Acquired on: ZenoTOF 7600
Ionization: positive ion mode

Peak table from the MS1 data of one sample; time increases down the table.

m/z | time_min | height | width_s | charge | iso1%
669.623 | 17.13 | 2.1e2 | 1 | - | -
585.475 | 17.13 | 1.9e2 | 1 | - | -
599.424 | 17.13 | 1.8e2 | 1 | - | -
644.497 | 17.13 | 1.8e2 | 2 | - | -
556.445 | 17.13 | 2.6e2 | 1 | - | -
572.418 | 17.13 | 2.0e2 | 1 | - | -
668.618 | 17.13 | 2.5e2 | 1 | - | -
556.453 | 17.14 | 2.9e2 | 2 | 1 | 47
508.582 | 17.14 | 1.0e3 | 1 | 1 | 45
546.403 | 17.14 | 1.9e2 | 2 | - | -
551.357 | 17.14 | 1.7e2 | 2 | - | -
591.386 | 17.15 | 1.7e2 | 3 | 1 | 48
597.484 | 17.16 | 5.5e2 | 2 | 1 | 56
561.390 | 17.16 | 1.7e2 | 3 | - | -
619.461 | 17.16 | 3.0e2 | 1 | - | -
523.422 | 17.16 | 1.7e2 | 1 | - | -
523.119 | 17.17 | 1.9e2 | 2 | 1 | 55
536.613 | 17.17 | 9.5e2 | 1 | 1 | 40
521.122 | 17.17 | 6.7e2 | 2 | - | -
538.147 | 17.17 | 2.5e2 | 2 | 1 | 45
595.161 | 17.17 | 1.7e2 | 4 | - | -
543.101 | 17.17 | 1.7e2 | 1 | 1 | 45
522.122 | 17.18 | 2.6e2 | 2 | - | -
550.629 | 17.18 | 3.5e2 | 1 | 1 | 38
549.237 | 17.18 | 2.2e2 | 1 | - | -
605.410 | 17.19 | 2.4e2 | 5 | 1 | 39
628.195 | 17.20 | 5.4e2 | 1 | - | -
629.196 | 17.20 | 3.8e2 | 1 | - | -
656.227 | 17.20 | 2.9e2 | 1 | 1 | 44
633.150 | 17.20 | 2.6e2 | 1 | 1 | 45
630.194 | 17.20 | 2.7e2 | 1 | 1 | 53
584.475 | 17.21 | 2.5e2 | 1 | - | -
604.406 | 17.22 | 1.8e2 | 2 | - | -
584.483 | 17.22 | 2.5e2 | 1 | 1 | 45
517.382 | 17.22 | 1.8e2 | 1 | - | -
625.515 | 17.23 | 2.8e2 | 1 | - | -
575.416 | 17.23 | 1.9e2 | 2 | - | -
523.400 | 17.23 | 3.7e2 | 2 | 1 | 35
522.351 | 17.24 | 6.4e2 | 1 | 1 | 41
588.400 | 17.24 | 2.4e2 | 2 | 1 | 45
500.279 | 17.24 | 2.0e2 | 1 | - | -
540.445 | 17.25 | 1.9e2 | 2 | - | -
628.494 | 17.25 | 1.9e2 | 2 | - | -
576.465 | 17.26 | 9.0e2 | 2 | 1 | 36
642.512 | 17.26 | 2.9e2 | 2 | - | -
604.498 | 17.26 | 1.7e2 | 1 | - | -
612.165 | 17.27 | 2.6e2 | 1 | 1 | 52
552.198 | 17.27 | 2.3e2 | 1 | 1 | 51
587.310 | 17.28 | 4.2e2 | 1 | 1 | 29
547.402 | 17.28 | 1.9e2 | 2 | 1 | 51
702.214 | 17.28 | 3.4e2 | 1 | - | -
730.245 | 17.28 | 1.7e2 | 1 | 1 | 53
704.213 | 17.29 | 2.4e2 | 1 | 1 | 34
667.177 | 17.29 | 2.0e2 | 2 | - | -
703.214 | 17.29 | 2.8e2 | 2 | - | -
536.166 | 17.34 | 2.0e3 | 1 | 1 | 52
564.197 | 17.34 | 5.5e2 | 1 | 1 | 58
503.108 | 17.34 | 5.1e2 | 2 | 1 | 49
541.122 | 17.34 | 2.3e2 | 1 | - | -
521.454 | 17.34 | 3.4e2 | 2 | 1 | 32
670.439 | 17.35 | 2.0e2 | 2 | 1 | 41
736.486 | 17.35 | 5.6e2 | 1 | 1 | 49
582.592 | 17.35 | 2.2e2 | 1 | 1 | 49
625.381 | 17.35 | 7.1e2 | 2 | 1 | 54
520.435 | 17.36 | 2.2e2 | 1 | - | -
776.234 | 17.36 | 2.0e2 | 1 | 1 | 69
559.517 | 17.36 | 1.8e2 | 2 | - | -
513.377 | 17.36 | 1.7e2 | 1 | 1 | 28
532.439 | 17.37 | 2.5e2 | 1 | - | -
515.413 | 17.37 | 1.3e3 | 1 | 1 | 30
563.467 | 17.37 | 3.9e2 | 2 | 1 | 45
560.471 | 17.37 | 1.7e2 | 2 | 1 | 47
532.411 | 17.37 | 1.8e2 | 1 | - | -
527.391 | 17.39 | 2.3e2 | 1 | - | -
638.216 | 17.41 | 6.4e2 | 1 | 1 | 51
577.127 | 17.41 | 2.6e2 | 1 | 1 | 40
593.159 | 17.41 | 1.3e3 | 1 | 1 | 54
615.140 | 17.41 | 2.0e2 | 1 | 1 | 54
597.151 | 17.41 | 1.7e2 | 1 | - | -
736.543 | 17.42 | 5.1e2 | 2 | 1 | 56
685.436 | 17.42 | 1.1e3 | 2 | 1 | 49
551.504 | 17.42 | 4.2e2 | 2 | 1 | 35
680.480 | 17.42 | 1.2e3 | 1 | 1 | 58
593.598 | 17.46 | 7.6e2 | 2 | 1 | 56
579.534 | 17.47 | 5.1e2 | 2 | 1 | 58
713.235 | 17.48 | 2.4e2 | 1 | - | -
684.204 | 17.48 | 9.9e2 | 1 | 1 | 69
712.234 | 17.48 | 3.2e2 | 1 | - | -
667.178 | 17.49 | 3.0e2 | 2 | - | -
714.234 | 17.49 | 1.9e2 | 1 | 1 | 34
669.176 | 17.49 | 1.8e2 | 2 | 1 | 59
624.237 | 17.49 | 1.7e2 | 2 | - | -
668.177 | 17.49 | 2.2e2 | 1 | - | -
607.566 | 17.51 | 4.1e2 | 2 | 1 | 39
531.397 | 17.52 | 2.3e2 | 5 | - | -
698.256 | 17.56 | 3.1e2 | 1 | 1 | 69
758.223 | 17.56 | 5.5e2 | 2 | 1 | 69
587.405 | 17.62 | 3.4e2 | 10 | - | -
517.373 | 17.62 | 1.8e2 | 1 | - | -
537.537 | 17.63 | 1.9e2 | 1 | 1 | 28
586.402 | 17.64 | 7.2e2 | 10 | - | -
520.355 | 17.64 | 3.2e2 | 6 | 1 | 30
560.380 | 17.65 | 1.7e2 | 2 | - | -
832.241 | 17.66 | 2.1e2 | 1 | 1 | 65
555.102 | 17.70 | 1.0e3 | 1 | 1 | 22
501.377 | 17.70 | 2.5e2 | 1 | - | -
531.395 | 17.70 | 2.5e2 | 10 | 1 | 55
521.139 | 17.70 | 1.7e2 | 1 | - | -
501.376 | 17.82 | 1.9e2 | 1 | - | -
526.433 | 17.84 | 1.8e2 | 1 | - | -
551.504 | 17.87 | 1.1e3 | 2 | 1 | 31
531.395 | 17.98 | 2.2e2 | 10 | - | -
579.535 | 17.98 | 4.0e2 | 4 | 1 | 38
531.398 | 18.14 | 1.9e2 | 4 | - | -
667.178 | 18.64 | 2.9e2 | 1 | - | -
611.195 | 18.77 | 1.7e2 | 7 | - | -
668.178 | 18.85 | 2.1e2 | 2 | - | -
668.178 | 18.94 | 1.9e2 | 1 | - | -
742.197 | 18.98 | 2.0e2 | 2 | - | -
